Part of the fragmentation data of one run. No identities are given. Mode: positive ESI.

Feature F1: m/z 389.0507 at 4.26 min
71.096	323
109.999	346
131.050	446
133.034	323
142.947	999
143.048	338
150.059	338
159.034	330
170.009	561
188.027	684
188.982	353
201.983	330
210.005	384
214.006	384
242.988	353
264.038	384
345.904	330
348.027	346
352.985	338
362.978	384
369.966	430
373.889	377

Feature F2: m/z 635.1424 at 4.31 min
159.020	311
170.012	462
198.039	279
220.020	999
221.027	274
228.034	252
235.986	290
250.950	263
260.980	349
311.080	322
323.942	269
362.041	408
389.045	349
401.989	301
418.098	258
433.025	269
492.446	317
522.091	274
540.955	333
557.141	263
610.344	279
635.143	559

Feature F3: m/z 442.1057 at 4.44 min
98.981	143
113.035	130
134.043	145
137.041	138
170.018	138
174.812	130
198.037	999
199.041	225
201.032	163
201.935	155
206.030	130
212.047	138
216.946	180
248.049	128
267.060	390
270.989	188
313.038	133
329.981	168
371.958	135
372.016	138
373.982	173
435.981	135

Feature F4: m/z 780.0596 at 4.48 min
134.045	738
176.056	398
198.037	999
214.011	372
252.932	372
301.974	359
331.023	444
380.986	575
442.960	542
460.966	895
491.485	444
493.864	366
510.439	398
516.468	398
518.522	398
519.038	561
538.031	483
605.002	483
606.015	666
618.004	594
619.050	431
622.042	366

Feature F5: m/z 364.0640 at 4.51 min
89.949	325
115.043	300
119.092	319
150.020	319
152.058	999
153.122	331
176.054	325
192.025	531
195.027	293
195.997	325
204.992	319
207.007	306
218.984	300
232.046	306
245.071	337
260.923	300
275.029	306
297.951	325
316.915	312
319.036	300
328.997	356
350.006	319

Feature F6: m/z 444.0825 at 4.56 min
137.045	224
143.967	98
146.991	87
172.991	80
175.022	87
195.035	88
198.036	999
199.031	80
206.021	83
224.026	82
230.924	87
240.034	85
250.963	87
251.051	97
267.057	183
268.048	110
286.948	95
309.004	153
342.946	145
372.011	90
378.943	90
403.991	130

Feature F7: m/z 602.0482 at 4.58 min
176.056	589
198.037	410
204.089	418
226.874	434
232.032	534
239.046	410
280.995	403
307.082	418
336.038	619
386.955	441
389.021	426
394.075	410
402.069	434
425.041	697
428.028	558
428.994	403
443.524	488
445.009	999
464.529	434
495.545	457
507.514	480
583.519	434

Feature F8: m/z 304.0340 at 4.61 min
75.080	381
112.054	427
130.047	663
130.086	648
132.076	610
140.019	526
158.045	366
162.020	374
170.003	999
204.961	473
205.027	511
210.002	496
214.970	374
215.134	427
221.015	374
227.222	473
232.018	420
242.976	427
261.016	701
267.042	381
276.066	389
298.001	450

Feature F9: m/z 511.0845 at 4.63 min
113.030	815
173.007	337
181.977	535
183.975	331
199.004	420
202.008	337
223.000	344
232.016	325
238.923	325
249.959	331
267.064	535
269.005	325
298.961	363
336.038	999
337.045	636
338.022	426
339.021	471
340.016	337
357.020	382
374.024	617
389.080	325
430.996	356

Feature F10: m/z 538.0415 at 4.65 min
134.047	460
151.074	521
170.015	822
172.997	469
226.961	460
267.055	477
338.134	469
345.037	469
347.971	495
362.990	999
364.056	707
365.019	893
365.089	469
379.028	460
389.054	575
399.033	477
449.495	460
452.425	504
458.060	583
460.023	530
461.526	504
482.018	513

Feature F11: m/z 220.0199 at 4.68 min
113.013	403
119.003	479
127.019	327
128.920	344
136.998	453
137.052	445
139.999	344
142.043	378
143.031	369
146.009	520
150.982	336
153.982	344
155.003	437
156.119	336
159.991	361
161.009	479
162.004	520
165.961	621
182.957	999
188.021	470
193.022	504
193.050	378

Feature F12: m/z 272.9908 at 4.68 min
110.995	623
113.042	444
113.045	504
157.989	572
161.024	444
168.990	487
170.009	751
182.960	717
188.034	837
191.949	538
198.043	598
200.971	675
201.972	487
205.027	435
213.974	435
217.975	692
218.981	999
220.970	487
225.997	452
231.023	461
241.003	461
248.988	777

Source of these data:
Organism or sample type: Mus musculus
Instrument: maXis
Run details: material: brain
Study: Autism MIA mouse model 20140808
